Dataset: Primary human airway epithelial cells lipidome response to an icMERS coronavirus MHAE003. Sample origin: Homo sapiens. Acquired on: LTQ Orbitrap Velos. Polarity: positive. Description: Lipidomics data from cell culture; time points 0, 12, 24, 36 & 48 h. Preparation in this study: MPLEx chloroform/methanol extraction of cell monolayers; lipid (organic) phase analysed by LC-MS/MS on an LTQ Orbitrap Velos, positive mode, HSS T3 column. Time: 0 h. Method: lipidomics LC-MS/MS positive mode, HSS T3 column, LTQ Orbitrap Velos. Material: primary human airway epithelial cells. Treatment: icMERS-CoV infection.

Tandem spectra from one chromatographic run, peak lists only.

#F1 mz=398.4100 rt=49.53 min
370.4036 = 100, 380.3883 = 57, 340.3527 = 11, 259.1313 = 10, 116.9929 = 9
326.0625 = 9, 202.1484 = 8, 390.4110 = 8, 350.1408 = 8, 228.2465 = 7

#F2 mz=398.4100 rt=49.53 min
299.2553 = 100, 363.6795 = 31, 390.2319 = 26, 338.3332 = 24, 353.3964 = 22
199.1949 = 19, 314.3611 = 17, 219.0910 = 11, 272.2622 = 10, 165.1076 = 10
279.2487 = 9, 336.3164 = 9, 340.3554 = 9, 369.2404 = 8, 259.1476 = 8
127.1570 = 8, 181.2076 = 7, 191.2278 = 7, 135.0537 = 7, 285.3364 = 7
321.3521 = 7, 360.4248 = 7, 291.2932 = 6

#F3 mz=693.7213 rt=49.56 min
184.1564 = 100, 355.2564 = 70, 569.6920 = 54, 185.1200 = 18, 675.8674 = 12
637.7053 = 10, 676.8221 = 5, 570.6310 = 5, 547.8945 = 4, 635.7752 = 3

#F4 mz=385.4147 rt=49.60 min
212.2369 = 100, 213.2402 = 58, 340.3577 = 37, 367.4114 = 32, 324.3322 = 24
103.0752 = 24, 299.9509 = 17, 178.7939 = 17, 103.9517 = 15, 96.9443 = 15
335.9352 = 14, 251.1944 = 13

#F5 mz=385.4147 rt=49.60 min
367.3141 = 100, 341.1938 = 25, 368.2184 = 14, 342.0949 = 10, 326.3130 = 9
231.1741 = 5, 312.1160 = 5, 217.1661 = 5, 200.1595 = 4, 327.3072 = 4
193.1493 = 4, 205.2428 = 4, 343.2639 = 4, 274.2401 = 3, 241.2869 = 3
175.0800 = 3

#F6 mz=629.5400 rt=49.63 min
611.7579 = 100, 272.3250 = 51, 345.3427 = 50, 341.4030 = 46, 265.2483 = 42
177.1953 = 35, 321.3821 = 35, 571.5645 = 28, 267.3026 = 28, 555.7438 = 28
612.6841 = 26, 537.6839 = 20, 159.1704 = 19, 573.8613 = 19, 189.2162 = 16
161.1847 = 15, 554.8301 = 14, 517.5513 = 12, 175.2137 = 12, 188.2025 = 12
569.7530 = 12, 572.9661 = 12, 593.7709 = 11, 149.1838 = 11, 503.5567 = 11
184.9391 = 11, 248.3051 = 10, 225.2731 = 10, 583.6965 = 10

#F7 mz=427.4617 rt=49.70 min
315.3099 = 100, 269.2893 = 67, 185.1231 = 52, 297.2381 = 35, 203.1362 = 18
287.3299 = 12, 129.1077 = 9, 314.1335 = 8, 217.1475 = 4

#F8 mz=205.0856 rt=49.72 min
149.1899 = 100, 109.1490 = 23, 164.1319 = 5, 141.8879 = 3, 202.0404 = 3

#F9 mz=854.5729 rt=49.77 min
837.8890 = 100, 836.9557 = 62, 767.8156 = 31, 794.7823 = 28, 796.8821 = 22
669.8015 = 22, 753.9175 = 21, 769.7355 = 20, 605.1248 = 18, 780.4244 = 17
577.7825 = 17, 838.6863 = 17, 846.9023 = 16, 830.5452 = 14, 796.1533 = 13
599.6945 = 13, 793.0657 = 13, 827.0017 = 12, 822.7491 = 12, 757.4098 = 11
741.8717 = 10, 621.6987 = 10, 476.5667 = 9, 791.9706 = 9, 753.0319 = 9
335.3386 = 8, 654.7210 = 8, 617.8568 = 8, 686.0031 = 8, 588.9993 = 8
548.6387 = 8, 670.5697 = 8, 601.6963 = 8, 790.5752 = 8, 801.8638 = 8
613.7986 = 7

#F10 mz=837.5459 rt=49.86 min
752.7761 = 100, 577.7742 = 24, 652.7424 = 21, 819.9641 = 17, 779.1482 = 12
481.6829 = 9, 463.7223 = 8, 818.9338 = 6, 581.5702 = 6, 806.0226 = 6
499.5385 = 5, 555.3789 = 4, 820.7422 = 4

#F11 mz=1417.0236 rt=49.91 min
1385.2463 = 100, 730.2686 = 99, 722.9496 = 76, 1082.1383 = 71, 474.4826 = 68
1401.1693 = 63, 1398.5033 = 58, 997.9521 = 56, 1275.2881 = 51, 1323.2856 = 44
464.7577 = 42, 1067.5297 = 39, 564.2852 = 38, 1118.3715 = 38, 973.6859 = 38
1404.6309 = 38, 1340.5569 = 33, 1029.8534 = 33, 783.3616 = 30, 296.9249 = 30
1174.2926 = 28, 686.7982 = 26, 1276.6150 = 24, 436.8233 = 24, 970.5228 = 24
1313.0753 = 22, 1304.2957 = 22, 1327.2094 = 20, 821.1039 = 20, 1065.5613 = 19
1415.2114 = 18, 956.8385 = 18, 1164.1410 = 18, 847.4573 = 17, 1269.8850 = 17
1250.4685 = 16

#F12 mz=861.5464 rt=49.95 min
283.0189 = 100, 184.0731 = 40, 284.0223 = 38, 579.5248 = 24, 285.0228 = 19
578.5259 = 8, 577.5150 = 3

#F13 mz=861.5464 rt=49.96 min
730.7239 = 100, 601.6785 = 35, 283.0909 = 26, 284.1194 = 12, 579.7053 = 11
843.8566 = 7, 578.7812 = 6, 285.1981 = 5, 605.4656 = 4, 619.8107 = 3

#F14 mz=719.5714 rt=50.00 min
184.1553 = 100, 701.8474 = 22, 184.7908 = 14

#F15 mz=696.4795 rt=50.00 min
528.2583 = 100, 584.3207 = 82, 527.2559 = 36, 184.0730 = 36, 640.3845 = 25
592.3636 = 24, 648.4272 = 22, 536.3002 = 21, 583.3177 = 18, 480.2384 = 16
537.3085 = 15, 185.0765 = 15, 186.0773 = 12, 309.2789 = 11, 281.2466 = 11
496.2693 = 9, 510.2433 = 9, 460.2731 = 9, 227.2015 = 7, 419.2328 = 7
481.2468 = 7, 404.2055 = 7, 472.1976 = 6, 459.2675 = 6, 256.2371 = 6
593.3652 = 6, 119.0861 = 6, 228.2027 = 5, 310.2822 = 5, 552.3328 = 5
471.1906 = 5, 591.3655 = 4, 420.2362 = 4, 133.0854 = 4, 440.2011 = 4
187.0807 = 4

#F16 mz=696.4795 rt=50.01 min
679.6000 = 100, 640.5596 = 47, 639.5912 = 20, 584.5844 = 6, 680.3052 = 4
648.6263 = 4

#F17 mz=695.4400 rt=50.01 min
184.0732 = 100, 583.3178 = 65, 527.2549 = 47, 185.0767 = 33, 639.3804 = 26
186.0776 = 20, 255.2315 = 15, 227.2004 = 14, 256.2351 = 12, 228.2034 = 12
591.3594 = 10, 647.4221 = 9, 535.2950 = 9, 257.2372 = 5, 509.2462 = 5
495.2679 = 5, 459.2660 = 4, 536.3026 = 4, 281.2477 = 4, 592.3654 = 4
309.2782 = 4, 474.2895 = 4, 229.2082 = 4, 479.2373 = 3, 418.2266 = 3

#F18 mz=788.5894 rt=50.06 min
603.7377 = 100, 730.7661 = 98, 184.1552 = 17, 602.8125 = 16, 601.7519 = 9
770.7438 = 5, 185.2185 = 4, 771.8798 = 4, 647.8251 = 4

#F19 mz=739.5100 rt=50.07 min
603.8596 = 100, 475.4825 = 52, 680.7131 = 47, 401.3908 = 25, 419.4308 = 25
679.7062 = 22, 457.4214 = 21, 155.0647 = 18, 598.8289 = 13, 529.9504 = 12
721.9572 = 12, 211.1282 = 10, 683.8444 = 7, 184.1714 = 6, 694.7161 = 6
681.9124 = 5, 503.4158 = 4, 709.1855 = 4, 717.3763 = 4, 173.2144 = 3
677.1350 = 3, 595.8278 = 3, 609.2953 = 3

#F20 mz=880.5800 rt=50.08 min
309.3482 = 100, 862.8761 = 99, 863.8589 = 95, 871.8173 = 64, 841.2073 = 50
287.0726 = 45, 823.0477 = 32, 862.0940 = 29, 819.8119 = 27, 850.0370 = 23
818.8386 = 22, 835.7400 = 22, 603.8097 = 21, 577.8835 = 21, 654.6388 = 21
820.9806 = 21, 844.9594 = 20, 807.0194 = 20, 556.8074 = 18, 647.7576 = 17
475.5800 = 17, 769.0253 = 16, 613.8016 = 15, 636.9553 = 14, 848.8918 = 14
552.6204 = 14, 864.4889 = 14, 628.4562 = 13, 776.8040 = 13, 568.5221 = 11
731.8529 = 11, 872.4296 = 11, 624.8403 = 11, 793.7185 = 11, 838.1635 = 11
496.1492 = 10

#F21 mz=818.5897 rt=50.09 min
800.7749 = 100, 633.8823 = 69, 601.8458 = 39, 801.8247 = 36, 778.5334 = 28
755.7018 = 21, 687.6975 = 18, 758.8523 = 17, 786.8553 = 16, 760.9397 = 16
552.9191 = 13, 677.7345 = 11, 564.4871 = 11, 414.0159 = 9, 342.2651 = 9
451.3409 = 9, 760.1698 = 9, 680.8285 = 8, 701.7651 = 7, 575.7381 = 7
547.5911 = 7, 375.8728 = 7, 651.6298 = 7, 741.2996 = 6, 714.9391 = 6
678.8663 = 6, 515.4561 = 6, 503.7204 = 6, 551.5447 = 6, 649.9157 = 6
463.3496 = 6, 464.1711 = 5, 339.3308 = 5, 605.6793 = 5, 719.9414 = 5
700.6923 = 5

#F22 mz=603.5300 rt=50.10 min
271.3398 = 100, 585.7253 = 74, 586.6917 = 53, 316.2921 = 25, 345.3864 = 20
547.5934 = 16, 145.1752 = 16, 545.6052 = 11, 207.2459 = 11, 175.2274 = 10
510.7832 = 8

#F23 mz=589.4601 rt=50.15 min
571.6758 = 100, 531.6019 = 77, 327.3852 = 33, 570.8121 = 17, 515.5817 = 14
533.5875 = 13, 572.6229 = 13, 529.6122 = 11, 553.7341 = 10, 561.7041 = 6
543.9234 = 6, 491.6590 = 6, 513.5225 = 5, 530.9332 = 5, 477.6539 = 5
526.7740 = 5, 403.4080 = 5, 544.6056 = 4, 325.2898 = 4, 463.7403 = 4
430.6782 = 4, 502.4643 = 4, 485.7512 = 4, 557.7006 = 4, 473.7504 = 3
532.5696 = 3, 554.5639 = 3, 179.2256 = 3

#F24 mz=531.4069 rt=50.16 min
345.3849 = 100, 513.5734 = 65, 273.3312 = 36, 291.3073 = 30, 475.5080 = 17
419.3836 = 5, 274.0428 = 3, 167.1944 = 3

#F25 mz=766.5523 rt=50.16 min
184.0732 = 100, 155.0104 = 32, 211.0364 = 16, 185.0772 = 15, 766.5436 = 14
95.0855 = 7, 567.3207 = 6, 186.0776 = 4, 109.1011 = 4, 98.9839 = 4
121.1009 = 3, 123.1166 = 3, 623.3849 = 3

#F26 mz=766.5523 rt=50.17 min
679.6329 = 100, 184.1449 = 59, 749.7118 = 40, 629.8132 = 27, 625.7690 = 20
748.7717 = 17, 707.9561 = 13, 748.0238 = 13, 706.5465 = 13, 483.5844 = 11
185.1194 = 11, 630.7172 = 10, 623.5428 = 9, 457.4309 = 7, 475.5103 = 7
401.3935 = 6, 708.9359 = 6, 690.9727 = 6, 291.3486 = 6, 709.8707 = 5
211.2004 = 5, 321.2603 = 4, 377.4545 = 4, 476.5212 = 4, 501.7268 = 4
611.7917 = 4, 403.4628 = 3, 582.5854 = 3, 529.5379 = 3, 189.2216 = 3
633.7106 = 3

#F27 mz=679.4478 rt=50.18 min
512.2634 = 100, 568.3261 = 88, 511.2607 = 41, 496.2684 = 33, 624.3882 = 27
184.0732 = 23, 567.3229 = 21, 440.2059 = 17, 495.2657 = 13, 552.3318 = 12
550.3141 = 10, 439.2030 = 10, 606.3785 = 8, 456.2014 = 7, 185.0764 = 6
494.2535 = 6, 662.4396 = 6, 455.1976 = 4

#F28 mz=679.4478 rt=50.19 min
624.5906 = 100, 623.6491 = 18, 568.5638 = 14, 625.2036 = 6, 608.6193 = 4
567.5246 = 4

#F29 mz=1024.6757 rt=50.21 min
1006.9589 = 100, 520.6669 = 55, 862.8179 = 16, 538.6851 = 10, 882.8939 = 9
866.9521 = 7, 682.9438 = 7, 844.8989 = 7, 1008.0201 = 6, 992.9589 = 6
502.6665 = 6, 895.0210 = 5, 700.8513 = 5, 967.3313 = 3, 910.9629 = 3
682.2021 = 3

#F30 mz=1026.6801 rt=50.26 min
1008.9264 = 100, 522.7725 = 14, 846.8314 = 10, 520.7292 = 9, 521.7279 = 9
968.9780 = 8, 682.9072 = 5, 283.2268 = 5, 1009.9904 = 4, 702.5660 = 4
991.0955 = 4, 608.6418 = 4, 863.7162 = 4, 685.1293 = 4, 886.0663 = 4
992.0170 = 3

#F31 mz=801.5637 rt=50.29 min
339.3972 = 100, 783.8315 = 95, 365.4047 = 51, 184.0539 = 39, 765.7032 = 30
616.7551 = 19, 629.8434 = 19, 602.5808 = 17, 743.7081 = 16, 703.9703 = 16
784.8718 = 12, 563.5376 = 11, 741.8575 = 10, 537.4127 = 9, 742.7798 = 9
185.0667 = 9, 689.7385 = 6, 393.3135 = 6, 709.7839 = 6, 757.8011 = 6
793.2441 = 6, 692.8938 = 6, 702.7457 = 5, 609.7075 = 5, 519.4473 = 5
493.5976 = 5, 341.2970 = 5, 738.7843 = 4, 745.4146 = 4, 517.5672 = 4
583.9561 = 4, 681.7480 = 4, 647.8283 = 4, 450.7485 = 4, 574.6961 = 4
781.3197 = 4

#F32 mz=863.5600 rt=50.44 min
845.8737 = 100, 732.7906 = 45, 521.7213 = 32, 520.7922 = 17, 603.7727 = 15
731.8872 = 12, 539.8208 = 10, 831.8988 = 9, 581.6119 = 6, 525.4638 = 5
846.9216 = 4, 495.3776 = 4, 683.8187 = 4, 538.7620 = 3

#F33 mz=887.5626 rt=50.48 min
627.5328 = 100, 184.0731 = 81, 283.0189 = 79, 605.5518 = 25, 284.0240 = 23
285.0225 = 21, 571.5118 = 16, 713.7651 = 14, 553.4961 = 14, 309.2743 = 14
460.7779 = 13, 745.8836 = 13, 778.4859 = 12, 363.7629 = 11, 465.0580 = 11
241.0811 = 11, 810.3909 = 11, 105.9243 = 10

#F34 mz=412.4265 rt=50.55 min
301.3143 = 100, 339.3281 = 18, 170.1721 = 18, 142.0618 = 15, 354.3256 = 15
353.4211 = 14, 230.2273 = 13, 245.2669 = 12, 355.4293 = 10, 349.4196 = 10
365.6780 = 10, 358.3272 = 9, 140.8994 = 9, 297.3229 = 8, 171.1675 = 8

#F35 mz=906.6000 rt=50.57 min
601.7145 = 100, 889.0823 = 32, 888.4211 = 14, 429.2009 = 13, 890.1678 = 9
355.2935 = 8, 871.0422 = 7, 341.3504 = 6, 577.7583 = 6, 825.9945 = 6
848.9891 = 5, 291.3568 = 5, 874.8529 = 4, 646.7769 = 4, 785.1556 = 4
861.8796 = 4, 848.0317 = 3, 602.9769 = 3

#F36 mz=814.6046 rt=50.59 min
629.7881 = 100, 184.1563 = 42, 796.8363 = 19, 628.8462 = 13, 627.8309 = 10
755.8588 = 6, 756.8234 = 4, 673.9457 = 4

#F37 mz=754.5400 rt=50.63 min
184.1319 = 100, 694.6747 = 83, 695.6837 = 39, 570.6772 = 13, 693.7253 = 9
184.9594 = 8, 571.7235 = 6

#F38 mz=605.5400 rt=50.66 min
530.7393 = 100, 267.3343 = 52, 531.7001 = 44, 549.6078 = 35, 149.1628 = 26
587.7520 = 25, 548.7245 = 20, 529.7202 = 14, 136.1745 = 10

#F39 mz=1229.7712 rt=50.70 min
1229.7556 = 100, 1027.0961 = 33, 1212.3271 = 22, 987.6017 = 21, 631.5996 = 18
811.7491 = 18, 1130.2354 = 18, 1072.0992 = 17, 831.8782 = 17, 761.8401 = 14
1211.4297 = 13, 891.0375 = 13, 445.4373 = 12, 995.8385 = 12, 1043.3810 = 12
625.6065 = 12, 311.7714 = 11, 522.9479 = 11, 1185.4027 = 11, 1028.1555 = 10
521.8816 = 10, 827.9644 = 9, 1064.4889 = 9, 1100.3899 = 9, 858.2490 = 8
1127.6589 = 8, 1086.1810 = 8, 928.1359 = 8, 1214.0813 = 7, 1046.1233 = 7
783.4730 = 7, 596.0293 = 7, 520.2035 = 7, 730.8698 = 6, 822.7955 = 6
526.0281 = 6

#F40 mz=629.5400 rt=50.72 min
611.6859 = 100, 342.4128 = 20, 573.7665 = 17, 347.4069 = 16, 612.7210 = 12
571.7227 = 12, 517.6685 = 11, 503.5826 = 11, 569.5666 = 10, 593.6055 = 8
555.7298 = 8, 537.7863 = 6, 291.3638 = 6, 337.7766 = 6, 594.6774 = 6
597.6426 = 6, 545.7382 = 6, 587.7374 = 5, 541.7317 = 5, 161.1960 = 5
145.1114 = 5, 263.3233 = 5, 536.8181 = 5, 455.7818 = 5, 553.6316 = 5
620.4312 = 5, 323.3882 = 5
